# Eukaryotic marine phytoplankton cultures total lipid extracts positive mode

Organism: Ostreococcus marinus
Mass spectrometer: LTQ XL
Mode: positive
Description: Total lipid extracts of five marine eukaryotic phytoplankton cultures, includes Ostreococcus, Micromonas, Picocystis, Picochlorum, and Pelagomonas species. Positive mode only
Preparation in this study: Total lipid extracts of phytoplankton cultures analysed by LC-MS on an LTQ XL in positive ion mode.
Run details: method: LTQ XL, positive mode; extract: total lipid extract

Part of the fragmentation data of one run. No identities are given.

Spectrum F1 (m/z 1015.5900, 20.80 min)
| m/z | rel. int. |
|---|---|
| 437.1295 | 999 |
| 997.5684 | 606 |
| 721.2927 | 348 |
| 996.9361 | 265 |
| 998.5146 | 247 |
| 737.2073 | 211 |
| 736.2975 | 184 |
| 561.3718 | 172 |
| 438.1982 | 157 |
| 722.4098 | 140 |
| 932.5350 | 89 |
| 285.1725 | 85 |
| 769.6664 | 84 |
| 984.1849 | 81 |
| 562.4682 | 81 |
| 409.1303 | 80 |
| 933.4244 | 73 |
| 969.6054 | 70 |
| 543.4471 | 69 |
| 889.2563 | 61 |
| 418.9972 | 57 |
| 955.3720 | 51 |
| 613.2390 | 48 |
| 866.6566 | 48 |
| 704.4188 | 47 |
| 981.8247 | 46 |
| 705.3622 | 44 |
| 678.2175 | 42 |
| 982.7812 | 42 |
| 439.3870 | 41 |
| 953.4949 | 40 |
| 890.3271 | 38 |
| 995.5594 | 35 |
| 703.0417 | 34 |
| 485.0816 | 33 |
| 609.0110 | 33 |

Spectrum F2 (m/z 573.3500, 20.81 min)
| m/z | rel. int. |
|---|---|
| 291.2196 | 999 |
| 447.1714 | 505 |
| 335.1915 | 217 |
| 485.2153 | 216 |
| 529.2389 | 199 |
| 235.1543 | 168 |
| 247.1456 | 129 |
| 555.1130 | 119 |
| 176.9911 | 111 |
| 255.0891 | 108 |
| 359.2167 | 107 |
| 221.1257 | 82 |
| 317.2507 | 82 |
| 403.3052 | 68 |
| 378.8987 | 63 |
| 323.0441 | 59 |
| 253.0240 | 58 |
| 279.0124 | 53 |
| 289.2672 | 52 |
| 265.0462 | 50 |
| 273.0848 | 47 |
| 190.9942 | 44 |
| 315.2873 | 41 |
| 209.0897 | 40 |
| 164.9917 | 40 |
| 309.0522 | 39 |
| 261.1761 | 32 |
| 467.1971 | 32 |
| 217.0625 | 30 |
| 313.2873 | 29 |
| 173.1268 | 29 |
| 193.1218 | 29 |
| 292.2241 | 28 |
| 299.3510 | 28 |
| 175.1544 | 27 |
| 343.1826 | 25 |

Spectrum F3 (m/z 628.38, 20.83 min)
| m/z | rel. int. |
|---|---|
| 611.2786 | 999 |
| 609.2173 | 726 |
| 610.2946 | 328 |
| 415.1688 | 246 |
| 601.2542 | 79 |
| 567.2366 | 48 |
| 329.1402 | 35 |
| 309.0659 | 29 |
| 618.3113 | 24 |
| 523.3614 | 23 |
| 595.1481 | 22 |
| 596.1877 | 22 |
| 265.0156 | 22 |
| 327.2144 | 21 |
| 568.2691 | 20 |
| 554.2413 | 19 |
| 284.9729 | 19 |
| 371.2706 | 17 |
| 221.0757 | 16 |
| 353.2081 | 16 |
| 555.2107 | 14 |
| 177.0822 | 11 |
| 569.2763 | 11 |
| 597.2304 | 11 |
| 397.2153 | 10 |

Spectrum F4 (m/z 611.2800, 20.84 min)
| m/z | rel. int. |
|---|---|
| 415.1417 | 999 |
| 522.0468 | 533 |
| 495.2305 | 353 |
| 523.2252 | 350 |
| 582.1774 | 286 |
| 327.2095 | 144 |
| 221.0671 | 135 |
| 371.2639 | 104 |
| 176.9668 | 103 |
| 265.1674 | 103 |
| 328.9650 | 99 |
| 309.1629 | 99 |
| 550.1502 | 94 |
| 567.3029 | 87 |
| 494.1723 | 80 |
| 508.2449 | 65 |
| 284.9121 | 58 |
| 353.1940 | 49 |
| 496.1729 | 44 |
| 554.1041 | 43 |
| 283.2034 | 41 |
| 566.1297 | 38 |
| 564.1546 | 33 |
| 397.1902 | 28 |
| 583.1523 | 28 |
| 223.1023 | 28 |
| 479.3178 | 24 |
| 568.1533 | 24 |
| 197.1318 | 24 |
| 533.1820 | 22 |
| 549.1528 | 20 |
| 219.1098 | 19 |
| 592.2031 | 19 |
| 435.2698 | 17 |
| 239.1555 | 17 |
| 505.1929 | 16 |

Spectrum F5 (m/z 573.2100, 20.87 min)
| m/z | rel. int. |
|---|---|
| 291.2066 | 999 |
| 447.2150 | 436 |
| 335.1144 | 210 |
| 485.3082 | 207 |
| 529.1597 | 187 |
| 247.1231 | 115 |
| 255.1417 | 115 |
| 359.1968 | 107 |
| 177.0575 | 104 |
| 235.1193 | 103 |
| 317.1004 | 67 |
| 221.1002 | 58 |
| 165.0829 | 56 |
| 279.1188 | 53 |
| 265.1058 | 47 |
| 323.0997 | 47 |
| 403.2446 | 45 |
| 309.1976 | 45 |
| 379.1163 | 43 |
| 191.1499 | 41 |
| 209.0881 | 40 |
| 193.0868 | 36 |
| 175.0628 | 32 |
| 289.3059 | 32 |
| 315.2089 | 30 |
| 173.1181 | 29 |
| 253.0175 | 28 |
| 261.1326 | 28 |
| 217.1277 | 24 |
| 441.2774 | 23 |
| 211.1633 | 22 |
| 343.2231 | 22 |
| 361.3099 | 21 |
| 273.1430 | 20 |
| 299.1128 | 19 |
| 237.1176 | 18 |

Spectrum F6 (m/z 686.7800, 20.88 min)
| m/z | rel. int. |
|---|---|
| 627.0956 | 999 |
| 609.1478 | 344 |
| 668.0578 | 305 |
| 669.2077 | 162 |
| 517.3243 | 159 |
| 429.9555 | 111 |
| 411.1404 | 102 |
| 429.0311 | 88 |
| 641.3113 | 72 |
| 459.1807 | 69 |
| 670.2823 | 66 |
| 341.0485 | 63 |
| 644.6078 | 61 |
| 431.0278 | 54 |
| 610.0453 | 34 |
| 655.5519 | 33 |
| 343.0665 | 30 |
| 643.5388 | 30 |
| 612.8920 | 27 |
| 676.7145 | 27 |
| 355.9550 | 26 |
| 357.0327 | 24 |
| 489.2482 | 23 |
| 416.3278 | 23 |
| 518.3637 | 22 |
| 656.3956 | 20 |
| 342.1877 | 20 |
| 487.1628 | 19 |
| 580.3450 | 19 |
| 652.9387 | 19 |
| 482.5363 | 19 |
| 627.8638 | 18 |
| 221.1013 | 18 |
| 265.0528 | 18 |
| 315.1534 | 16 |
| 329.3096 | 16 |

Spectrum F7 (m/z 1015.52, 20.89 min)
| m/z | rel. int. |
|---|---|
| 437.1365 | 999 |
| 997.4270 | 533 |
| 721.3560 | 472 |
| 998.4262 | 352 |
| 736.1747 | 221 |
| 561.3466 | 190 |
| 438.1931 | 168 |
| 737.2197 | 163 |
| 409.0984 | 157 |
| 722.2764 | 119 |
| 769.3704 | 90 |
| 996.7864 | 79 |
| 980.6140 | 74 |
| 562.4459 | 59 |
| 979.3228 | 55 |
| 889.2088 | 50 |
| 982.0529 | 48 |
| 932.4629 | 44 |
| 738.1852 | 44 |
| 735.1881 | 41 |
| 995.5935 | 39 |
| 983.7917 | 36 |
| 543.3867 | 35 |
| 647.3419 | 33 |
| 285.1917 | 33 |
| 313.2698 | 31 |
| 875.7902 | 31 |
| 770.4933 | 31 |
| 589.5604 | 30 |
| 419.1484 | 30 |
| 954.4964 | 28 |
| 485.0744 | 28 |
| 705.1390 | 26 |
| 750.0738 | 25 |
| 732.7990 | 23 |
| 1013.8610 | 23 |

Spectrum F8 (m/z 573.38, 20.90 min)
| m/z | rel. int. |
|---|---|
| 291.1548 | 999 |
| 447.2509 | 424 |
| 335.0602 | 237 |
| 485.2538 | 152 |
| 529.2549 | 144 |
| 235.1149 | 114 |
| 247.2491 | 108 |
| 177.0115 | 97 |
| 359.2228 | 92 |
| 317.1617 | 92 |
| 255.0299 | 90 |
| 555.3277 | 84 |
| 403.1826 | 77 |
| 221.1562 | 69 |
| 191.0714 | 51 |
| 175.0797 | 47 |
| 209.0690 | 47 |
| 264.9917 | 45 |
| 314.2787 | 45 |
| 323.1476 | 43 |
| 315.1143 | 42 |
| 165.1395 | 41 |
| 279.0319 | 41 |
| 379.2020 | 40 |
| 253.0471 | 39 |
| 554.3234 | 39 |
| 313.2343 | 39 |
| 261.1738 | 34 |
| 353.0854 | 31 |
| 211.0619 | 31 |
| 309.1833 | 30 |
| 273.2321 | 30 |
| 289.1783 | 29 |
| 292.1946 | 28 |
| 193.0888 | 26 |
| 173.0862 | 25 |

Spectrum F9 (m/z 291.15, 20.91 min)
| m/z | rel. int. |
|---|---|
| 247.2086 | 999 |
| 165.0048 | 220 |
| 146.9823 | 213 |
| 173.0147 | 80 |
| 85.0866 | 71 |
| 135.0336 | 48 |
| 177.0857 | 39 |
| 120.9421 | 23 |
| 118.8716 | 21 |
| 149.1360 | 19 |
| 219.2666 | 18 |
| 205.2145 | 15 |
| 229.0845 | 12 |

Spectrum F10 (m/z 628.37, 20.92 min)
| m/z | rel. int. |
|---|---|
| 611.2912 | 999 |
| 609.1502 | 709 |
| 610.2484 | 428 |
| 601.2238 | 369 |
| 415.2128 | 246 |
| 567.1440 | 54 |
| 309.0645 | 34 |
| 329.0727 | 29 |
| 221.1162 | 27 |
| 265.0992 | 26 |
| 523.2432 | 25 |
| 568.2339 | 23 |
| 618.4196 | 22 |
| 595.1471 | 20 |
| 596.0672 | 20 |
| 525.3170 | 19 |
| 612.2834 | 18 |
| 585.3718 | 16 |
| 327.2576 | 15 |
| 569.2584 | 14 |
| 353.1121 | 14 |
| 177.1309 | 14 |
| 550.9422 | 13 |
| 397.1917 | 13 |
| 555.1685 | 13 |
| 554.1984 | 12 |
| 597.2790 | 11 |
| 556.2778 | 11 |

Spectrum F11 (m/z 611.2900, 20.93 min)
| m/z | rel. int. |
|---|---|
| 415.2067 | 999 |
| 495.1675 | 463 |
| 522.1752 | 440 |
| 523.2192 | 399 |
| 582.2429 | 259 |
| 221.0461 | 181 |
| 329.0321 | 173 |
| 567.2610 | 140 |
| 265.1256 | 122 |
| 177.0076 | 108 |
| 327.1772 | 104 |
| 309.1649 | 97 |
| 371.1674 | 89 |
| 521.4366 | 77 |
| 550.2374 | 65 |
| 508.2008 | 65 |
| 583.2169 | 54 |
| 283.1909 | 50 |
| 197.0378 | 49 |
| 554.2304 | 49 |
| 496.3340 | 46 |
| 494.2875 | 45 |
| 353.0895 | 44 |
| 551.2238 | 36 |
| 566.2590 | 31 |
| 578.2365 | 29 |
| 435.3464 | 29 |
| 533.3599 | 28 |
| 391.2010 | 25 |
| 579.0369 | 24 |
| 524.1107 | 21 |
| 568.4614 | 21 |
| 397.1116 | 21 |
| 564.3937 | 20 |
| 239.2109 | 20 |
| 219.1096 | 20 |

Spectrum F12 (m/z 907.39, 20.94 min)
| m/z | rel. int. |
|---|---|
| 629.2411 | 999 |
| 628.5275 | 250 |
| 630.1695 | 171 |
| 627.4501 | 25 |
| 601.1469 | 12 |
